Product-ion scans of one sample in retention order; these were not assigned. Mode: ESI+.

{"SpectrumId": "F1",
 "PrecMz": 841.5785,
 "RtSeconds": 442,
 "mz_array": [184.0739, 657.5042, 781.4970, 658.5073, 655.4891, 782.5023, 841.5808, 654.4777, 146.9829, 185.0745, 659.5097, 779.4855, 656.4924, 783.5045, 778.4680, 661.4953, 838.5410, 780.4894],
 "intensity_array": [100, 58, 36, 25, 18, 17, 15, 11, 9, 8, 8, 7, 7, 6, 5, 4, 4, 3]}

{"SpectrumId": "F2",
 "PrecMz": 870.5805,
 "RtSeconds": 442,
 "mz_array": [184.0741, 687.5176, 811.5124, 870.5796, 688.5151, 812.5096, 185.0776, 689.5248, 868.5627, 809.4760],
 "intensity_array": [100, 19, 11, 9, 8, 5, 4, 3, 2, 2]}

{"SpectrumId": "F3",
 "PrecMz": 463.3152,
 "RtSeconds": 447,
 "mz_array": [463.3173, 184.0740, 153.0397, 194.9968, 137.0470, 461.3201, 461.2855, 184.0293, 124.9988, 447.2867, 237.1809, 226.0481, 187.1114, 111.1221, 162.0963, 155.0899, 259.1460, 261.1811],
 "intensity_array": [100, 75, 9, 7, 4, 4, 4, 4, 3, 3, 3, 3, 3, 3, 3, 3, 3, 3]}

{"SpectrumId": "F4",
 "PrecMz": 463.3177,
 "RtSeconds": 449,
 "mz_array": [184.0728, 463.3147, 461.3245, 165.0946, 149.1349, 195.0078, 205.1200, 153.0453, 185.0716, 198.0452, 341.3097, 137.0456, 184.0336, 213.1602, 259.1054, 177.0990, 407.1849, 120.9374],
 "intensity_array": [100, 33, 8, 8, 8, 8, 7, 6, 6, 5, 5, 5, 5, 5, 5, 4, 4, 4]}

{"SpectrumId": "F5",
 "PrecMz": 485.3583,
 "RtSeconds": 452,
 "mz_array": [485.3575, 184.0753, 483.3480, 429.1647, 350.1579, 185.0715, 184.0380, 469.3010, 342.3180, 145.1018, 161.1308, 113.0600, 341.2953, 144.0969, 400.2004, 116.0656, 283.2632, 171.1181],
 "intensity_array": [100, 36, 10, 4, 4, 3, 3, 2, 2, 2, 2, 2, 2, 2, 2, 2, 2, 2]}

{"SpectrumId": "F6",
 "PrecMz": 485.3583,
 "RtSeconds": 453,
 "mz_array": [184.0723, 485.3643, 126.0197, 313.2756, 124.9969, 185.0824, 483.3794, 483.3024, 467.3234, 429.1800, 99.1034, 107.0896, 105.0406, 140.0727, 412.2733, 98.9911, 483.3452, 175.0898],
 "intensity_array": [100, 69, 9, 7, 7, 6, 6, 5, 5, 5, 5, 5, 5, 5, 5, 5, 5, 4]}

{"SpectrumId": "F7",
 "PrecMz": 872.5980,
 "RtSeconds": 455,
 "mz_array": [689.5323, 813.5272, 872.6003, 690.5362, 814.5296, 184.0739, 691.5427, 815.5294, 687.5189, 812.5259, 813.3327, 811.5063, 185.0762, 814.3530],
 "intensity_array": [100, 86, 65, 45, 42, 35, 12, 10, 3, 3, 2, 2, 2, 2]}

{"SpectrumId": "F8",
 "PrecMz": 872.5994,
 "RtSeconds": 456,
 "mz_array": [689.5320, 813.5255, 872.5995, 690.5362, 814.5300, 815.5302, 184.0747, 691.5385, 816.5349],
 "intensity_array": [100, 91, 71, 44, 41, 11, 11, 10, 2]}

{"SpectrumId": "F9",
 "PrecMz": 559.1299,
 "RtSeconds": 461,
 "mz_array": [559.1293, 225.0455, 301.0569, 227.0403, 357.0644, 287.0085, 184.0745, 223.0647, 300.0635, 226.0425, 286.0019, 299.0546, 358.0685, 285.0151, 356.0757, 288.0023, 227.0044, 415.2687],
 "intensity_array": [100, 13, 10, 10, 9, 9, 8, 7, 6, 5, 5, 5, 4, 3, 3, 3, 3, 2]}

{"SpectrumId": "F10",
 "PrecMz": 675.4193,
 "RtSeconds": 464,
 "mz_array": [675.4217, 184.0744, 381.2982, 481.2672, 261.2262, 175.0982, 133.0831, 185.0766, 672.3868, 289.2098, 177.1034, 569.2972, 149.0996, 671.8821, 525.2776, 451.2347, 673.4653, 393.2011],
 "intensity_array": [100, 93, 10, 9, 8, 7, 6, 5, 5, 5, 5, 5, 5, 4, 4, 4, 4, 4]}

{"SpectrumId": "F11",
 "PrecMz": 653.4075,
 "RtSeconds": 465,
 "mz_array": [653.4089, 184.0753, 481.2608, 625.3860, 650.3574, 437.2265, 537.3445, 133.0658, 289.2155, 133.0898, 305.1567, 651.4599, 131.0724, 245.1873, 261.2108, 185.0753, 525.3005, 175.0936],
 "intensity_array": [100, 18, 7, 6, 5, 5, 4, 4, 4, 4, 4, 4, 3, 3, 3, 3, 3, 3]}

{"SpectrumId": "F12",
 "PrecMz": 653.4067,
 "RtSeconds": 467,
 "mz_array": [653.4106, 184.0732, 133.0799, 133.0653, 525.2448, 393.2064, 289.2156, 525.2872, 481.2595, 193.1038, 650.3659, 581.3677, 245.1885, 261.2173, 463.2256, 305.1545, 226.9510, 407.2030],
 "intensity_array": [100, 56, 9, 8, 8, 8, 7, 7, 7, 6, 6, 6, 6, 6, 6, 6, 6, 6]}

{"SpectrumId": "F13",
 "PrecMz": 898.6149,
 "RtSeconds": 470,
 "mz_array": [184.0745, 715.5511, 839.5414, 898.6230, 716.5493, 840.5469, 713.5324, 837.5243, 185.0800, 896.5604, 841.5483, 838.5198, 714.5479, 717.5359, 839.4023, 840.4607, 841.4786, 716.4160],
 "intensity_array": [100, 57, 36, 29, 22, 20, 14, 9, 7, 6, 6, 6, 6, 4, 4, 4, 4, 3]}

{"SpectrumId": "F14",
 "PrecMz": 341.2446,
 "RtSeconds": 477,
 "mz_array": [279.0718, 297.0852, 184.0755, 298.0876, 280.0811, 279.0180, 322.2563, 236.2386, 264.0465, 105.0688, 259.0658, 237.2373, 185.0698, 184.0469, 124.9844, 339.2813, 125.0021, 298.0565],
 "intensity_array": [100, 77, 38, 26, 18, 17, 16, 16, 13, 10, 8, 8, 8, 7, 7, 6, 6, 6]}

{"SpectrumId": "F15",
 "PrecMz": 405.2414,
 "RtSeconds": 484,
 "mz_array": [405.2373, 184.0751, 95.0895, 163.0166, 301.2137, 173.1355, 302.2155, 106.0760, 160.1075, 403.3530, 147.1124, 335.1826, 124.9945, 215.1844, 402.3430, 192.1432, 403.3085, 276.0522],
 "intensity_array": [100, 52, 10, 9, 7, 6, 6, 6, 6, 6, 6, 6, 5, 5, 4, 4, 4, 4]}

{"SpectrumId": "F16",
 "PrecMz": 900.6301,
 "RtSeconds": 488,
 "mz_array": [717.5623, 841.5579, 900.6296, 718.5643, 184.0732, 842.5599, 719.5595, 843.5612, 657.5091, 842.4462, 715.5390, 716.5417, 185.0732, 843.4791, 146.9824, 717.3560, 841.3807, 763.4907],
 "intensity_array": [100, 78, 57, 50, 41, 38, 14, 12, 6, 6, 4, 4, 3, 3, 3, 3, 3, 3]}

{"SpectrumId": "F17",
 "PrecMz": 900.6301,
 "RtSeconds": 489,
 "mz_array": [717.5627, 841.5593, 900.6319, 718.5687, 184.0738, 842.5592, 719.5625, 843.5632, 146.9822, 840.5754, 842.4478, 657.5074, 841.3483, 716.5472, 717.3007, 839.5314, 718.4273, 717.3723],
 "intensity_array": [100, 70, 57, 52, 45, 37, 12, 9, 5, 4, 4, 3, 3, 3, 3, 3, 3, 3]}

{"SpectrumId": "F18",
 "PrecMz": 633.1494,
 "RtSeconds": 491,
 "mz_array": [633.1495, 223.0659, 357.0674, 301.0616, 225.0493, 184.0671, 299.0579, 356.0548, 285.0069, 355.0623, 224.0609, 361.0249, 287.0026, 300.0637, 167.0634, 358.0615, 305.0113, 226.0614],
 "intensity_array": [100, 10, 9, 7, 7, 5, 5, 5, 5, 4, 4, 4, 3, 3, 3, 3, 2, 2]}

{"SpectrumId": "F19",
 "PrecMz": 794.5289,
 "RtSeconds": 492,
 "mz_array": [611.4616, 184.0739, 735.4551, 613.4771, 612.4659, 737.4674, 736.4587, 794.5286, 146.9833, 614.4797, 738.4702, 615.4923, 185.0772],
 "intensity_array": [100, 97, 41, 41, 36, 24, 17, 17, 16, 13, 8, 5, 4]}

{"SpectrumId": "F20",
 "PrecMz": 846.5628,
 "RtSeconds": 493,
 "mz_array": [184.0739, 663.4939, 787.4841, 664.4948, 146.9834, 659.5091, 846.5555, 788.4919, 665.5004, 789.4881, 660.5180, 661.4732, 662.4846, 185.0777, 784.5126, 785.4611, 783.5054, 666.4977],
 "intensity_array": [100, 43, 19, 16, 12, 11, 11, 10, 8, 8, 7, 7, 6, 6, 5, 5, 4, 3]}

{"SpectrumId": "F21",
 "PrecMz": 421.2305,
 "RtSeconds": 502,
 "mz_array": [421.2326, 146.9843, 321.1432, 221.0510, 184.0767, 203.0427, 321.0912, 346.2588, 322.1341, 419.2843, 318.2532, 141.0951, 347.2595, 125.0006, 185.0648, 220.9878, 348.2709, 222.0594],
 "intensity_array": [100, 70, 60, 26, 23, 16, 10, 9, 8, 7, 7, 7, 6, 6, 5, 5, 4, 4]}

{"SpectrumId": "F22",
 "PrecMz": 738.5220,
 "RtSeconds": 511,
 "mz_array": [184.0750, 597.4852, 601.5176, 598.4839, 185.0778, 597.4168, 554.4930, 146.9820, 555.4891, 95.0903, 337.2720, 599.4862, 304.2656, 678.4866, 679.4309, 263.2366, 735.5807, 555.4388],
 "intensity_array": [100, 31, 14, 12, 9, 7, 7, 6, 5, 5, 5, 5, 5, 4, 4, 4, 4, 4]}

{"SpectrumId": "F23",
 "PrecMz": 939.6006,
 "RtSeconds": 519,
 "mz_array": [939.6012, 184.0753, 802.5410, 146.9823, 783.5840, 803.5527, 743.4695, 937.5770, 804.5505, 757.5375, 620.4803, 619.4677, 597.4738, 803.4481, 802.4408, 185.0732, 619.4216, 808.5756],
 "intensity_array": [100, 25, 11, 5, 4, 4, 4, 3, 3, 3, 3, 2, 2, 2, 2, 2, 2, 2]}

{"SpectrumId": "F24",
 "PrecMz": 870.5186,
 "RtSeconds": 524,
 "mz_array": [802.5341, 619.4647, 146.9822, 184.0741, 743.4691, 803.5378, 620.4730, 744.4693, 745.4680, 804.5366, 597.4879, 598.4937, 803.4426, 597.4501, 685.5355, 621.4705, 802.4088, 809.5170],
 "intensity_array": [100, 70, 66, 63, 53, 49, 40, 34, 21, 17, 15, 12, 11, 10, 9, 8, 8, 7]}

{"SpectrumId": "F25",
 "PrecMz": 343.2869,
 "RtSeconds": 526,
 "mz_array": [184.0742, 264.2696, 341.2596, 341.3422, 341.3599, 236.2359, 340.3549, 237.2371, 265.2726, 250.2618, 299.0756, 280.0720, 264.2158, 266.2394, 121.1090, 298.0694, 185.0594, 222.2247],
 "intensity_array": [100, 36, 23, 22, 21, 18, 15, 11, 9, 8, 7, 7, 6, 5, 5, 5, 5, 5]}

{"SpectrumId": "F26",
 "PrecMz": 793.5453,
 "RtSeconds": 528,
 "mz_array": [184.0738, 613.4777, 666.4817, 542.4915, 725.5609, 737.4738, 146.9837, 667.4883, 726.5563, 614.4825, 735.4638, 611.4672, 543.4937, 185.0759, 619.4688, 725.4830, 611.4221, 738.4779],
 "intensity_array": [100, 36, 26, 23, 19, 18, 17, 13, 10, 10, 8, 7, 7, 6, 5, 4, 4, 4]}

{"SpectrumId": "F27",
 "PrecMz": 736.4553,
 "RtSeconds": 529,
 "mz_array": [184.0744, 164.0131, 597.4984, 595.4697, 185.0810, 599.4920, 693.4492, 573.4778, 596.4747, 313.2726, 734.5792, 598.4770, 734.5283, 666.4856, 725.5627, 733.4460, 133.0695, 554.4737],
 "intensity_array": [100, 19, 11, 9, 9, 8, 7, 6, 6, 5, 5, 5, 4, 3, 3, 3, 3, 3]}

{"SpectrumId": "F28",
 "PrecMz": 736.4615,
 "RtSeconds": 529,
 "mz_array": [184.0743, 599.5002, 597.4898, 164.0123, 595.4617, 573.4943, 693.4321, 596.4817, 120.9710, 574.4836, 146.9848, 734.5693, 573.4464, 694.4400, 666.4795, 185.0772, 679.4502, 598.4654],
 "intensity_array": [100, 23, 13, 12, 11, 7, 6, 6, 6, 5, 5, 5, 4, 3, 3, 3, 3, 3]}

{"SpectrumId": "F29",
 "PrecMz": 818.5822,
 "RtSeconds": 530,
 "mz_array": [184.0744, 639.4915, 637.4793, 763.4872, 761.4771, 185.0784, 146.9830, 638.4885, 641.5247, 765.4850, 762.4847, 186.0826, 421.2251],
 "intensity_array": [100, 18, 13, 9, 8, 8, 6, 6, 3, 3, 2, 2, 2]}

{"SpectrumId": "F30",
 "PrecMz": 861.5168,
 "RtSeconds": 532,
 "mz_array": [725.5502, 184.0730, 666.4817, 542.4871, 146.9839, 667.4860, 726.5606, 802.5334, 543.4968, 619.4751, 796.5587, 803.5468, 743.4710, 613.4702, 858.5933, 726.5063, 744.4684, 619.4328],
 "intensity_array": [100, 92, 63, 41, 37, 37, 32, 24, 23, 17, 16, 16, 13, 13, 12, 12, 11, 11]}

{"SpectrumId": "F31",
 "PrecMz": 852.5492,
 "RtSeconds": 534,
 "mz_array": [184.0746, 669.4856, 146.9832, 666.4777, 852.5546, 793.4836, 670.4821, 725.5543, 665.5143, 784.4901, 671.5180, 542.4890, 794.4664, 797.5156, 185.0733, 667.4971, 785.5073, 543.4993],
 "intensity_array": [100, 61, 55, 32, 29, 28, 24, 22, 21, 21, 20, 18, 15, 15, 15, 14, 13, 12]}

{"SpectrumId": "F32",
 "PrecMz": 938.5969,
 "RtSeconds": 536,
 "mz_array": [802.5360, 803.5342, 184.0750, 804.5428, 725.5483, 743.4644, 744.4636, 802.3860, 619.4751, 620.4767, 808.5971, 745.4652, 726.5389, 824.5610, 936.6419, 776.5273, 871.4127, 175.0995],
 "intensity_array": [100, 37, 19, 17, 16, 13, 12, 8, 8, 8, 7, 6, 6, 6, 6, 6, 6, 5]}

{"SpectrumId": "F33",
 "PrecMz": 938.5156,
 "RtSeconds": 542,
 "mz_array": [802.5428, 619.4710, 146.9838, 803.5393, 184.0732, 743.4530, 744.4708, 804.5344, 620.4830, 725.5550, 597.4848, 641.4766, 803.4401, 621.4566, 620.4156, 226.9482, 726.5649, 164.9898],
 "intensity_array": [100, 60, 49, 47, 46, 41, 28, 18, 18, 15, 14, 10, 10, 9, 9, 8, 8, 8]}

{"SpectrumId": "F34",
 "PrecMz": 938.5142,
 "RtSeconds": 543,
 "mz_array": [802.5350, 146.9857, 619.4628, 184.0766, 803.5378, 743.4417, 744.4619, 620.4670, 666.4904, 804.5224, 802.4318, 185.0786, 598.4964, 542.4897, 804.5712, 597.4926, 726.5628, 226.9564],
 "intensity_array": [100, 53, 50, 37, 36, 27, 18, 17, 10, 10, 9, 9, 8, 8, 8, 7, 7, 7]}

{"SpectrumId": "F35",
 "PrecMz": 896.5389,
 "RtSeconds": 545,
 "mz_array": [828.5576, 645.4832, 829.5613, 146.9834, 769.4626, 646.4895, 770.4800, 830.5525, 184.0735, 825.5672, 642.5107, 623.4714, 765.5129, 623.5106, 641.5126, 824.5723, 767.5118, 766.5089],
 "intensity_array": [100, 62, 47, 41, 40, 31, 27, 12, 12, 12, 12, 12, 11, 10, 10, 9, 9, 9]}

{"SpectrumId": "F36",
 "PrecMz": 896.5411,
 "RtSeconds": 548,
 "mz_array": [828.5480, 645.4818, 769.4766, 829.5586, 146.9828, 646.4784, 770.4786, 184.0706, 623.4956, 830.5576, 647.4950, 765.5122, 642.5074, 641.5057, 337.2719, 825.5833, 771.4741, 489.2407],
 "intensity_array": [100, 97, 66, 52, 51, 43, 38, 29, 24, 22, 17, 14, 11, 10, 9, 8, 8, 7]}

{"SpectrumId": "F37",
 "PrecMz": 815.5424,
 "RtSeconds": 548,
 "mz_array": [184.0741, 802.5406, 769.4724, 146.9847, 645.4875, 743.4665, 619.4723, 815.5402, 803.5340, 631.4698, 755.4615, 806.5807, 770.4625, 753.5067, 812.5770, 744.4628, 632.4771, 813.5699],
 "intensity_array": [100, 23, 15, 15, 14, 12, 11, 10, 9, 9, 8, 7, 7, 6, 6, 6, 5, 4]}

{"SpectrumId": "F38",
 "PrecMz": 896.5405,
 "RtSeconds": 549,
 "mz_array": [828.5550, 645.4852, 769.4802, 146.9851, 829.5499, 646.4836, 770.4816, 184.0748, 623.5075, 830.5546, 647.4884, 825.5784, 771.4930, 164.9941, 769.3444, 766.4891, 766.5216, 831.5558],
 "intensity_array": [100, 89, 73, 61, 42, 37, 33, 25, 23, 13, 12, 10, 9, 8, 7, 6, 6, 6]}

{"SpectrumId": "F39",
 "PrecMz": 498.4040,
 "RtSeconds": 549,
 "mz_array": [498.4050, 470.4091, 191.1054, 471.4118, 192.1124, 190.0996, 219.1087, 188.1015, 220.1131, 104.1134, 470.2589, 176.0862, 204.1242, 158.9592, 205.1140, 192.0628, 471.3038, 472.4056],
 "intensity_array": [100, 37, 36, 11, 8, 7, 6, 4, 3, 3, 2, 2, 2, 2, 2, 2, 2, 2]}

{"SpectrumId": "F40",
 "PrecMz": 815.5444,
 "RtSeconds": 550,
 "mz_array": [184.0750, 802.5342, 146.9847, 803.5485, 645.4883, 743.4615, 769.4771, 619.4741, 755.4606, 185.0805, 620.4748, 631.4707, 744.4634, 753.4995, 815.5459, 806.5747, 812.5522, 619.4286],
 "intensity_array": [100, 24, 21, 17, 15, 14, 14, 11, 10, 9, 9, 9, 8, 7, 7, 7, 7, 6]}

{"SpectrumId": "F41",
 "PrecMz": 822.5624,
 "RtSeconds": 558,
 "mz_array": [639.4931, 184.0745, 763.4888, 641.5109, 640.4964, 146.9832, 765.5011, 764.4930, 822.5648, 642.5092, 766.5095, 752.5200, 639.3417, 569.4570, 185.0785, 643.5319, 753.5207, 645.4834],
 "intensity_array": [100, 66, 55, 46, 41, 29, 27, 25, 23, 16, 10, 7, 6, 5, 4, 4, 4, 3]}

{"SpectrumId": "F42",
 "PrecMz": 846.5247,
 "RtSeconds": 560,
 "mz_array": [778.5359, 146.9841, 719.4602, 595.4734, 779.5383, 596.4736, 720.4653, 665.5134, 184.0725, 573.4932, 780.5468, 667.5320, 355.0691, 791.5258, 789.5020, 574.4801, 164.9955, 778.3871],
 "intensity_array": [100, 69, 58, 56, 41, 27, 27, 18, 18, 17, 13, 11, 11, 10, 10, 10, 8, 7]}

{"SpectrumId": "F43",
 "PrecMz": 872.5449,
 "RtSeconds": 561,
 "mz_array": [804.5561, 146.9850, 745.4791, 621.4846, 805.5522, 746.4882, 622.4907, 802.5432, 599.5097, 806.5531, 619.4767, 743.4583, 804.4326, 184.0760, 164.9991, 623.4890, 600.5103, 620.4810],
 "intensity_array": [100, 68, 67, 66, 40, 22, 20, 19, 17, 15, 14, 12, 11, 8, 8, 8, 8, 8]}

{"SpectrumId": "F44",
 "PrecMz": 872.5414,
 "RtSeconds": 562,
 "mz_array": [804.5517, 146.9836, 621.4869, 805.5555, 745.4737, 622.4850, 746.4872, 599.5016, 806.5532, 802.5399, 619.4732, 743.4633, 184.0721, 600.5089, 619.4401, 803.5309, 164.9969, 620.4736],
 "intensity_array": [100, 70, 62, 57, 53, 30, 25, 19, 15, 14, 13, 11, 8, 8, 7, 7, 6, 6]}

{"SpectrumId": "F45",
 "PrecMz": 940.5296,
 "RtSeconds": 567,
 "mz_array": [804.5525, 805.5526, 146.9828, 745.4724, 621.4897, 622.4917, 746.4711, 184.0754, 599.5101, 621.4326, 599.4753, 804.3905, 806.5455, 802.5228, 743.4616, 745.3718, 623.4852, 600.5102],
 "intensity_array": [100, 47, 45, 40, 39, 25, 15, 13, 12, 11, 9, 8, 8, 7, 7, 7, 7, 6]}

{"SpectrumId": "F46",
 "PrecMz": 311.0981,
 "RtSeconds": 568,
 "mz_array": [279.0717, 280.0780, 264.0410, 259.0623, 239.0591, 280.0453, 257.0620, 291.1070, 265.0491, 281.0342],
 "intensity_array": [100, 13, 7, 6, 5, 3, 2, 2, 2, 2]}

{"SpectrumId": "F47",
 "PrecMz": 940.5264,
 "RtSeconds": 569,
 "mz_array": [804.5516, 146.9830, 621.4848, 745.4742, 805.5556, 622.4924, 746.4861, 806.5663, 599.5001, 184.0713, 621.4128, 806.5025, 804.3798, 745.3602, 802.5360, 164.9950, 803.5284, 807.5803],
 "intensity_array": [100, 54, 41, 40, 38, 18, 14, 12, 12, 9, 8, 7, 7, 6, 6, 5, 5, 5]}

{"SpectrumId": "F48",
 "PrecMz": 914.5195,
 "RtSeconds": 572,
 "mz_array": [778.5387, 146.9843, 595.4749, 719.4660, 779.5442, 573.4935, 720.4504, 596.4796, 720.4832, 804.5654, 164.9946, 805.5588, 574.4652, 780.5710, 780.5097, 778.3748, 184.0684, 719.3328],
 "intensity_array": [100, 59, 52, 51, 47, 26, 15, 15, 14, 11, 10, 10, 9, 8, 7, 7, 6, 6]}

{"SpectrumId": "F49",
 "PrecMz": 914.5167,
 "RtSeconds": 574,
 "mz_array": [778.5444, 146.9855, 779.5481, 719.4729, 595.4751, 573.4903, 596.4773, 719.3846, 804.5402, 720.4671, 780.5675, 780.5383, 778.3817, 226.9504, 721.4750, 847.5272, 184.0776, 147.9878],
 "intensity_array": [100, 71, 62, 54, 48, 22, 20, 18, 17, 17, 12, 10, 9, 9, 8, 8, 8, 7]}

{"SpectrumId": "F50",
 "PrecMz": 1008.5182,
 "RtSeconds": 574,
 "mz_array": [804.5583, 805.5665, 745.4836, 621.4920, 146.9829, 746.4849, 806.5729, 622.4871, 802.5496, 804.4329, 719.4722, 184.0747, 599.5009, 778.5534, 806.5156, 146.9518, 805.4485, 778.5104],
 "intensity_array": [100, 52, 38, 33, 31, 29, 20, 14, 13, 11, 9, 9, 7, 7, 7, 7, 6, 6]}

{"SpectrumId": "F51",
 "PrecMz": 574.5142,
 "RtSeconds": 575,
 "mz_array": [574.5167, 216.1246],
 "intensity_array": [100, 3]}

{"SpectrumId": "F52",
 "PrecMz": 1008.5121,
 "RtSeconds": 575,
 "mz_array": [804.5485, 805.5483, 146.9853, 745.4795, 621.4813, 746.4795, 806.5560, 622.4654, 802.5198, 804.4066, 745.4053, 805.4306, 622.5118, 766.4926, 873.5156, 619.4755, 779.5181, 778.5412],
 "intensity_array": [100, 51, 31, 27, 24, 18, 14, 11, 9, 8, 8, 7, 7, 6, 6, 5, 5, 5]}

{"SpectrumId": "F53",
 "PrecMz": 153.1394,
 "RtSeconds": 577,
 "mz_array": [153.1402, 96.0767, 125.1097, 111.1006, 111.0817],
 "intensity_array": [100, 14, 11, 6, 5]}

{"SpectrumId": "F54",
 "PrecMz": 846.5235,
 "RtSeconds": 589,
 "mz_array": [778.5306, 146.9833, 719.4617, 595.4644, 779.5338, 596.4697, 720.4747, 780.5489, 573.4846, 184.0734, 574.5053, 595.3555, 247.0398, 779.4146, 665.5198, 574.4741, 778.3408, 596.3889],
 "intensity_array": [100, 69, 51, 51, 40, 25, 21, 17, 17, 16, 12, 8, 8, 7, 7, 7, 6, 6]}

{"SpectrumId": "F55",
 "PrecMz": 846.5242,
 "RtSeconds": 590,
 "mz_array": [778.5358, 146.9838, 595.4721, 719.4583, 779.5411, 720.4632, 184.0736, 573.4807, 596.4816, 780.5377, 164.9942, 721.4719, 721.4388, 574.5042, 719.3635, 665.5253, 597.4913, 574.4783],
 "intensity_array": [100, 81, 65, 62, 42, 36, 27, 20, 18, 18, 11, 10, 7, 7, 7, 6, 6, 6]}

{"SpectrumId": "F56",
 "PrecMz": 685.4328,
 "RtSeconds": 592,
 "mz_array": [685.4333, 184.0743, 439.1953, 683.4285],
 "intensity_array": [100, 1, 1, 1]}

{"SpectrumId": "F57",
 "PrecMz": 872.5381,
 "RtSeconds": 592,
 "mz_array": [804.5511, 146.9842, 621.4829, 805.5550, 745.4777, 622.4869, 746.4819, 599.5023, 806.5407, 600.5098, 164.9962, 623.4760, 622.4242, 465.2305, 184.0700, 621.3723, 147.9856, 466.2386],
 "intensity_array": [100, 79, 77, 61, 58, 27, 25, 19, 13, 9, 9, 8, 7, 7, 7, 6, 5, 5]}

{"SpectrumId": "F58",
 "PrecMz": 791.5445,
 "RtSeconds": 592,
 "mz_array": [184.0742, 778.5330, 745.4717, 146.9832, 621.4859, 719.4648, 185.0752, 779.5435, 782.5665, 622.4883, 746.4848, 783.5668, 595.4674, 647.4919, 164.0093, 599.5048, 720.4644, 596.4498],
 "intensity_array": [100, 14, 13, 12, 9, 8, 7, 7, 6, 6, 5, 5, 4, 3, 3, 2, 2, 2]}

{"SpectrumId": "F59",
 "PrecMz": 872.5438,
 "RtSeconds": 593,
 "mz_array": [804.5498, 146.9831, 621.4834, 745.4833, 805.5453, 746.4809, 622.4906, 599.5023, 806.5628, 747.4699, 600.5023, 623.4835, 184.0717, 465.2317, 621.3061, 502.3220, 804.3397, 806.4778],
 "intensity_array": [100, 66, 57, 54, 36, 26, 23, 20, 13, 7, 7, 6, 6, 5, 3, 3, 3, 3]}

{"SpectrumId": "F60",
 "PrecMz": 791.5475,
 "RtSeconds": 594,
 "mz_array": [184.0743, 146.9834, 778.5373, 745.4763, 621.4835, 782.5720, 779.5407, 746.4831, 185.0784, 595.4703, 719.4533, 622.4907, 720.4720, 731.4620, 783.5726, 607.4719, 596.4713, 599.5019],
 "intensity_array": [100, 16, 14, 11, 9, 9, 8, 7, 5, 5, 5, 4, 3, 3, 3, 3, 2, 2]}

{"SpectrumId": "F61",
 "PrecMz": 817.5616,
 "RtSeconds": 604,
 "mz_array": [184.0739, 804.5515, 146.9823, 805.5601, 771.4894, 817.5580, 745.4678, 647.4968, 757.4792, 806.5632, 761.4595, 808.5774, 769.4745, 622.4854, 804.4630, 621.4785, 645.4897, 634.5033],
 "intensity_array": [100, 46, 31, 21, 18, 17, 14, 14, 14, 11, 11, 10, 9, 8, 8, 8, 8, 7]}

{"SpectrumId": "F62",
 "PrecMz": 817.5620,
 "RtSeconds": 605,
 "mz_array": [184.0757, 804.5593, 146.9818, 805.5669, 757.4725, 621.4915, 647.5045, 817.5578, 745.4820, 772.4905, 622.4821, 771.4887, 746.4882, 772.5301, 633.4944, 185.0752, 769.4705, 808.5945],
 "intensity_array": [100, 39, 19, 16, 13, 13, 13, 13, 13, 9, 9, 9, 9, 8, 6, 6, 6, 5]}

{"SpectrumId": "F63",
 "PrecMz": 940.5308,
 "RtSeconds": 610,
 "mz_array": [804.5497, 621.4814, 146.9837, 805.5599, 745.4781, 806.5593, 184.0723, 746.4964, 622.4919, 747.4741, 599.5063, 804.4354, 745.3298, 746.4232, 622.4359, 137.1394, 600.4919, 807.5195],
 "intensity_array": [100, 55, 47, 45, 34, 19, 16, 15, 13, 11, 11, 10, 8, 7, 7, 6, 6, 6]}

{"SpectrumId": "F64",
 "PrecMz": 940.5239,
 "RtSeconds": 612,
 "mz_array": [804.5519, 745.4739, 621.4816, 146.9832, 746.4788, 805.5649, 622.4796, 184.0741, 599.5051, 806.5420, 599.4714, 805.4719, 804.4217, 600.5072, 747.4853, 805.4113, 622.3742, 441.2118],
 "intensity_array": [100, 57, 51, 43, 39, 33, 28, 14, 13, 12, 11, 10, 8, 6, 6, 5, 5, 4]}

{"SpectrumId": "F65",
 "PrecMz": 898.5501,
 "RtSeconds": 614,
 "mz_array": [830.5663, 647.5035, 771.4935, 146.9846, 831.5514, 648.5052, 772.4896, 184.0753, 828.5540, 832.5862, 769.4807, 645.5008, 829.5729, 648.4326, 831.4355, 773.5192, 830.4265, 646.4751],
 "intensity_array": [100, 87, 57, 57, 53, 38, 27, 25, 13, 13, 11, 10, 10, 9, 8, 8, 8, 7]}

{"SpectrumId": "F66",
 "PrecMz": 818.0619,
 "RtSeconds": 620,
 "mz_array": [184.0734, 804.5495, 146.9842, 805.5535, 771.4896, 647.5003, 745.4777, 816.5448, 621.4759, 806.5762, 808.5900, 622.4648, 648.5084, 772.4926, 621.4375, 746.4767, 633.4872, 806.5327],
 "intensity_array": [100, 38, 29, 20, 20, 17, 17, 13, 12, 9, 9, 9, 8, 8, 7, 7, 6, 6]}

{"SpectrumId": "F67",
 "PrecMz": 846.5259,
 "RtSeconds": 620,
 "mz_array": [146.9827, 719.4606, 778.5344, 595.4692, 780.5417, 779.5366, 597.4767, 596.4744, 781.5527, 573.4981, 721.4694, 184.0770, 574.4971, 721.4183, 720.4639, 722.4871, 781.4949, 660.5185],
 "intensity_array": [100, 55, 54, 44, 38, 34, 29, 25, 25, 24, 21, 17, 17, 16, 15, 13, 10, 10]}

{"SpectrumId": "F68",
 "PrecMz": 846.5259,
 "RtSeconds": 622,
 "mz_array": [146.9832, 778.5365, 595.4725, 780.5449, 719.4576, 779.5441, 721.4762, 597.4818, 184.0753, 573.4826, 574.4910, 780.4869, 720.4714, 720.4381, 781.5358, 596.4852, 146.9491, 575.4846],
 "intensity_array": [100, 56, 55, 48, 45, 35, 29, 22, 20, 19, 18, 18, 17, 15, 13, 13, 12, 11]}

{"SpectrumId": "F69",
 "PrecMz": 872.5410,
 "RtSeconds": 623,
 "mz_array": [804.5502, 621.4820, 745.4800, 146.9822, 805.5580, 622.4946, 746.4651, 599.5052, 806.5579, 805.4924, 804.4326, 623.4894, 184.0731, 600.4966, 747.4910, 313.2780, 806.4919, 624.4704],
 "intensity_array": [100, 88, 55, 53, 47, 32, 19, 16, 14, 12, 9, 9, 7, 5, 5, 5, 5, 4]}

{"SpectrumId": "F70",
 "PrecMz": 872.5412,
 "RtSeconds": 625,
 "mz_array": [804.5520, 745.4784, 621.4831, 146.9850, 805.5587, 622.4847, 746.4752, 806.5581, 599.5068, 184.0752, 621.3849, 298.1598, 747.4718, 807.5585, 599.4338, 746.3975, 623.4833, 622.4038],
 "intensity_array": [100, 76, 76, 70, 48, 35, 29, 21, 13, 11, 11, 8, 8, 8, 8, 7, 7, 6]}

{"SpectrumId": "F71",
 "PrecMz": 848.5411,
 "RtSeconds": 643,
 "mz_array": [780.5488, 146.9830, 721.4783, 597.4860, 781.5518, 722.4788, 598.4916, 575.5059, 782.5523, 723.4882, 576.5005, 184.0714, 778.5447, 146.9520, 577.5187, 164.9966, 599.4757, 779.5533],
 "intensity_array": [100, 79, 55, 55, 48, 21, 19, 18, 15, 9, 8, 8, 7, 6, 5, 5, 4, 4]}

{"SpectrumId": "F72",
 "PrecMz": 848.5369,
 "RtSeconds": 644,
 "mz_array": [780.5485, 146.9832, 721.4756, 597.4811, 781.5576, 722.4736, 598.4872, 575.5017, 782.5514, 576.4993, 778.5343, 599.4915, 595.4697, 164.9950, 781.4055, 465.2311, 780.3455, 779.5412],
 "intensity_array": [100, 84, 62, 59, 49, 24, 21, 21, 10, 9, 8, 7, 6, 5, 5, 5, 5, 5]}

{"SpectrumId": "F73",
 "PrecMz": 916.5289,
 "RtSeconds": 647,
 "mz_array": [780.5490, 721.4783, 146.9836, 597.4780, 781.5563, 598.4881, 722.4897, 782.5604, 575.5027, 599.4955, 723.4805, 780.4080, 164.9935, 778.5521, 504.3327, 754.5417, 783.5514, 781.4252],
 "intensity_array": [100, 55, 53, 49, 41, 20, 19, 13, 12, 10, 8, 8, 7, 7, 7, 6, 6, 6]}

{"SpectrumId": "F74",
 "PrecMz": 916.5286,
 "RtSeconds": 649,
 "mz_array": [780.5501, 146.9835, 781.5524, 721.4760, 597.4844, 722.4865, 575.5058, 184.0741, 598.4709, 575.4612, 576.5073, 599.4714, 782.5545, 781.4630, 782.4797, 780.4263, 722.4156, 723.4507],
 "intensity_array": [100, 52, 48, 45, 40, 28, 14, 12, 10, 9, 9, 8, 8, 7, 6, 6, 6, 6]}

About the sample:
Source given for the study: animalia
Acquired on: maXis
Preparation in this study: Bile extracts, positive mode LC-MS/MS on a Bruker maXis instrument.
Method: positive mode LC-MS/MS, maXis
Material: bile
Title: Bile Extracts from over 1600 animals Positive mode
